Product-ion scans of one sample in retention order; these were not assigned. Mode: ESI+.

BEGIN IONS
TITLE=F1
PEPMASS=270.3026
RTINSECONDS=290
270.302 100
186.202 25
184.094 5
268.083 4
187.205 3
102.101 3
184.187 3
212.088 3
158.167 2
136.038 1
185.097 1
130.980 1
END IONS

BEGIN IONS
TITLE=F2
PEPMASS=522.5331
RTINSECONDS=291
184.054 100
434.430 25
104.080 22
522.532 14
520.336 14
435.434 11
505.506 11
337.265 8
185.056 7
502.328 7
124.975 6
86.067 4
END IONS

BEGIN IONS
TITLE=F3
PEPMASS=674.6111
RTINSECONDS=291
674.612 100
329.288 46
301.250 17
330.286 16
232.190 14
672.595 10
184.052 10
336.109 9
112.086 8
185.081 6
575.494 6
287.236 6
302.259 6
327.271 5
314.270 3
337.802 3
END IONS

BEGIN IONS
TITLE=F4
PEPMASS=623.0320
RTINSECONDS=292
540.004 100
623.032 97
477.985 37
558.015 35
475.989 24
393.964 22
455.982 21
413.971 14
415.966 13
331.945 13
541.006 11
351.952 9
289.932 7
457.977 6
269.924 5
353.946 5
333.941 4
478.980 4
395.961 4
291.927 4
329.948 4
373.955 4
287.935 4
290.915 4
END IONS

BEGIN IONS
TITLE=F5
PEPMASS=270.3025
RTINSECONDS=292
270.302 100
186.201 26
184.093 10
184.186 5
268.083 5
130.977 4
212.088 3
187.205 3
136.039 2
268.259 2
158.168 2
213.097 2
102.098 1
END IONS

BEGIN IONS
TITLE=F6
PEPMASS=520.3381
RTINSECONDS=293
434.430 100
184.053 74
505.505 38
435.434 16
506.509 15
433.284 12
337.261 10
520.344 8
451.458 7
185.056 6
104.078 6
86.067 4
207.981 4
338.266 3
END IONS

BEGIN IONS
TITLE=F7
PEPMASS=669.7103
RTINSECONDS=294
556.169 100
557.175 41
269.066 18
555.161 14
558.185 6
301.250 4
647.205 4
538.168 4
622.032 3
270.071 3
END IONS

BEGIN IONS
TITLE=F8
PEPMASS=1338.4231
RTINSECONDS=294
739.257 100
783.248 52
740.263 37
784.255 16
741.258 10
785.251 9
742.253 4
680.196 3
END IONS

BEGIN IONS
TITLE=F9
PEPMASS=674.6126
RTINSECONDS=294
674.610 100
329.286 50
232.189 16
301.253 12
330.287 10
184.055 9
112.086 7
233.193 6
556.166 5
313.254 5
336.112 5
672.584 5
289.247 4
577.512 4
558.179 4
314.257 3
400.359 3
587.382 3
END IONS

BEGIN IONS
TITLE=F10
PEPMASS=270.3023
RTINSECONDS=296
270.302 100
268.084 24
186.201 24
184.093 21
212.089 14
136.038 9
226.237 5
102.103 5
184.188 5
148.987 4
167.003 4
130.978 4
END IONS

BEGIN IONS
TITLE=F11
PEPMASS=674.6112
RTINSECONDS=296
674.612 100
329.285 61
232.193 23
330.287 15
575.507 12
301.252 8
672.591 7
184.054 6
557.169 5
84.051 4
558.182 4
336.115 4
109.075 3
261.224 3
112.086 3
123.016 3
263.226 3
319.140 3
293.089 3
313.256 3
501.149 3
END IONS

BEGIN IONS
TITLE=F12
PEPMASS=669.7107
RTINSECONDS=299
556.171 100
557.175 46
555.162 15
301.250 9
558.174 9
622.035 8
329.294 8
269.065 6
270.068 6
647.213 6
651.475 4
184.055 3
538.162 3
END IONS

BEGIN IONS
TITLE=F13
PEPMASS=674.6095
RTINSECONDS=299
674.610 100
329.286 47
301.252 17
330.286 16
232.194 13
557.177 7
184.050 7
112.085 5
575.499 5
556.178 4
327.273 4
331.292 4
671.579 3
233.191 3
95.056 3
134.978 3
473.193 3
END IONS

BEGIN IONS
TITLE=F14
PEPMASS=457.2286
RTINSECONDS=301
337.263 100
338.266 22
194.982 21
457.228 20
120.940 19
359.248 10
133.077 10
123.091 9
95.057 7
81.039 6
109.073 5
263.225 5
339.271 5
439.215 4
147.094 3
140.045 3
END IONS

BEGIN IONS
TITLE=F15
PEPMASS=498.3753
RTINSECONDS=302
236.134 100
498.376 41
408.414 18
237.138 14
480.363 9
479.490 8
496.514 7
409.417 5
481.369 4
144.079 4
162.092 3
END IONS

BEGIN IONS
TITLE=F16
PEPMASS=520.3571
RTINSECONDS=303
433.287 100
434.430 87
505.506 44
434.289 25
435.435 22
520.357 19
417.292 16
184.053 15
506.511 10
451.461 7
337.264 6
337.200 5
418.299 5
473.195 5
436.436 4
455.183 4
452.459 3
174.128 3
435.292 3
END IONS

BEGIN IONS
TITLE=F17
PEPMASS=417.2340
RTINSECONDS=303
154.988 100
98.956 41
109.075 16
263.225 14
123.092 13
147.094 12
95.057 11
81.040 10
163.127 9
245.213 9
93.040 9
161.110 8
264.228 8
133.078 7
107.057 7
175.130 7
119.063 6
137.110 6
91.026 5
121.074 5
69.037 4
151.126 4
96.061 4
67.022 4
105.045 4
155.990 4
246.220 4
149.111 4
337.193 4
122.076 3
79.025 3
193.140 3
END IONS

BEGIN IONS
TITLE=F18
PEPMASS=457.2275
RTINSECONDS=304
457.228 100
337.263 48
194.984 38
338.267 16
377.258 15
120.941 13
439.217 13
95.057 5
359.247 5
176.972 4
440.220 4
378.263 3
109.074 3
93.041 2
107.058 2
135.094 2
339.272 2
121.074 2
123.092 2
81.040 2
175.127 2
161.111 2
154.918 2
133.077 2
263.223 1
END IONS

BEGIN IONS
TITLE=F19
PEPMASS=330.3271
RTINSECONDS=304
330.327 100
312.316 15
106.059 8
88.047 5
313.321 2
286.295 2
102.062 2
70.033 1
85.072 1
268.291 1
END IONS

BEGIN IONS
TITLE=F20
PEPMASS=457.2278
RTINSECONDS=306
457.228 100
337.263 44
194.985 31
120.940 18
439.216 16
338.267 16
377.256 12
359.245 8
176.974 7
95.057 4
147.093 3
440.224 3
93.042 3
378.260 2
109.074 2
107.059 2
121.078 2
137.108 2
119.059 2
153.109 2
364.270 2
163.125 2
165.115 1
237.103 1
149.110 1
END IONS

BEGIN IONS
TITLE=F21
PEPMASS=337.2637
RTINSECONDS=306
232.189 100
302.253 54
112.085 54
308.073 41
95.055 41
79.024 32
69.039 31
109.073 30
337.266 29
91.025 29
133.075 26
329.283 23
93.043 23
107.057 20
165.067 20
189.147 20
294.231 20
265.164 20
END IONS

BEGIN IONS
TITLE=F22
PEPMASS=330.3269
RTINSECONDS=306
330.326 100
312.314 18
106.061 9
88.047 6
119.058 5
151.113 5
121.075 4
76.978 4
286.295 4
END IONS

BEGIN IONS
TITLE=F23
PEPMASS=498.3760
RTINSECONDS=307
236.134 100
498.376 71
408.413 19
480.365 17
237.137 11
479.490 8
496.515 6
481.368 6
409.416 4
144.079 4
END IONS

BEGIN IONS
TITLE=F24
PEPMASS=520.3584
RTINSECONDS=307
433.287 100
434.290 30
434.432 22
520.358 17
417.290 16
505.505 10
418.297 6
435.433 5
184.053 3
506.509 3
461.280 3
435.301 3
END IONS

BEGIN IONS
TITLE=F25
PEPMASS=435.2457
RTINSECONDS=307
337.263 100
154.989 85
98.957 62
263.223 35
95.058 32
81.040 30
173.001 29
109.075 29
338.268 20
133.077 15
123.093 13
163.127 12
135.095 12
175.128 11
245.211 11
121.075 11
151.126 10
119.060 8
93.043 8
97.071 7
161.113 7
147.093 7
107.059 6
339.271 5
91.026 5
97.038 5
137.111 4
105.044 4
110.082 4
184.959 4
433.287 4
350.336 4
149.112 4
136.975 4
108.058 3
265.236 3
END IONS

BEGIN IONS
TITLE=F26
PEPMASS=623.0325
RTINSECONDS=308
623.032 100
540.004 98
477.986 43
558.016 35
475.990 27
393.965 23
455.982 19
415.965 16
413.971 15
331.943 12
351.951 10
289.932 8
541.005 7
457.980 7
353.945 7
579.158 7
269.924 5
395.962 5
333.941 5
373.958 5
290.916 5
391.968 4
309.939 4
125.967 4
END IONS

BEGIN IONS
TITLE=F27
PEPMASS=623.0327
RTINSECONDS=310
540.005 100
623.031 100
477.987 39
558.016 30
475.990 25
455.983 18
393.964 18
413.974 14
541.011 12
331.946 12
415.968 11
351.951 8
457.978 7
353.946 6
289.932 5
478.981 5
373.955 5
END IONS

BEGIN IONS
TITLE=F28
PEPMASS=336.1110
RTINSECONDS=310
336.111 100
232.191 13
308.079 9
161.074 6
112.085 6
95.056 5
287.234 4
269.106 4
140.046 4
302.256 4
235.152 3
105.042 3
END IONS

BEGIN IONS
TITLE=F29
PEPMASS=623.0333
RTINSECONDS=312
623.032 100
540.004 89
477.984 37
558.014 27
475.988 20
393.961 18
413.972 14
455.984 13
415.966 13
541.004 9
331.943 8
351.952 6
289.932 5
353.948 5
373.955 5
457.981 4
END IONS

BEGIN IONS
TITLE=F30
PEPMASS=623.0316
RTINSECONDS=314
623.031 100
540.004 82
477.985 31
558.015 25
393.965 20
475.990 18
455.984 14
415.966 12
413.969 11
541.006 8
331.945 8
395.959 6
351.954 5
289.931 5
457.977 4
END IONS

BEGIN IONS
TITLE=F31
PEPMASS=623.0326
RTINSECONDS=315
623.032 100
540.003 88
477.987 32
558.015 25
475.989 19
393.963 18
455.980 15
331.944 10
415.967 10
413.970 8
541.008 7
559.017 7
289.932 6
351.950 5
290.915 5
395.961 5
353.947 5
269.925 4
457.983 4
287.935 4
411.974 4
373.957 4
END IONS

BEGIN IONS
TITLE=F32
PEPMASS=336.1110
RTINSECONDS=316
336.110 100
232.190 15
308.080 10
95.059 9
309.079 6
84.049 4
246.205 4
81.032 4
119.059 4
148.995 4
267.021 4
END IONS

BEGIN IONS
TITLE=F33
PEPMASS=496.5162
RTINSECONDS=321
406.398 100
408.413 90
479.491 37
477.475 34
494.500 32
496.515 32
409.419 30
407.401 26
480.493 16
236.133 12
478.480 11
72.049 10
425.441 5
423.424 5
112.086 4
410.418 4
95.057 3
END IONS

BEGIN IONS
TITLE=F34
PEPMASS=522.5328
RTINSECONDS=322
434.429 100
522.534 54
435.303 49
435.434 47
505.506 43
506.511 26
433.284 16
451.455 12
436.303 10
436.436 8
419.305 7
184.058 6
452.475 5
337.260 4
507.520 3
420.314 3
END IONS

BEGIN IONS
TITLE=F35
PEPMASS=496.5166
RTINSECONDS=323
406.398 100
408.413 80
477.474 39
496.516 34
479.489 33
494.501 31
236.134 29
407.400 28
409.418 20
480.495 11
478.478 9
72.049 6
112.087 4
237.140 4
423.421 4
425.441 3
410.421 3
END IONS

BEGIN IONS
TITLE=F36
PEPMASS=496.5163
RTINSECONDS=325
406.399 100
408.412 73
477.474 34
496.515 31
479.488 29
409.418 23
494.499 23
407.400 21
480.494 11
236.134 11
478.476 8
72.049 5
423.423 5
112.087 4
425.441 3
END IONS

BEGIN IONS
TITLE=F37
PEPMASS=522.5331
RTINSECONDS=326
434.430 100
522.535 52
505.506 38
435.434 31
506.510 21
436.443 10
433.285 9
72.048 8
337.261 8
520.354 6
451.458 5
112.085 3
434.290 3
452.455 3
184.057 3
END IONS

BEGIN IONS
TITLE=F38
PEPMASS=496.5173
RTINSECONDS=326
406.397 100
408.413 89
496.517 41
477.474 37
479.491 35
494.501 30
407.402 30
409.418 28
480.492 13
236.135 13
478.481 9
72.049 7
425.446 4
423.423 4
112.088 3
410.426 3
END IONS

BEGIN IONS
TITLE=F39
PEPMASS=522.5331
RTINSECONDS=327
434.430 100
505.507 46
522.532 41
435.435 40
506.509 21
433.287 17
184.053 10
72.050 5
436.440 5
417.290 5
507.506 4
119.059 4
109.073 3
451.458 3
137.109 3
END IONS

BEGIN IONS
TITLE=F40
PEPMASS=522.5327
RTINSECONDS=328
434.430 100
505.506 50
522.535 44
435.434 38
506.507 18
433.288 10
451.456 10
436.438 8
184.053 6
419.306 4
448.444 3
452.456 3
507.521 3
112.086 3
END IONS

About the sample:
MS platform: impact HD
Run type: pooled QC
Study: Mount Pisgah Mushrooms 2019 Samples
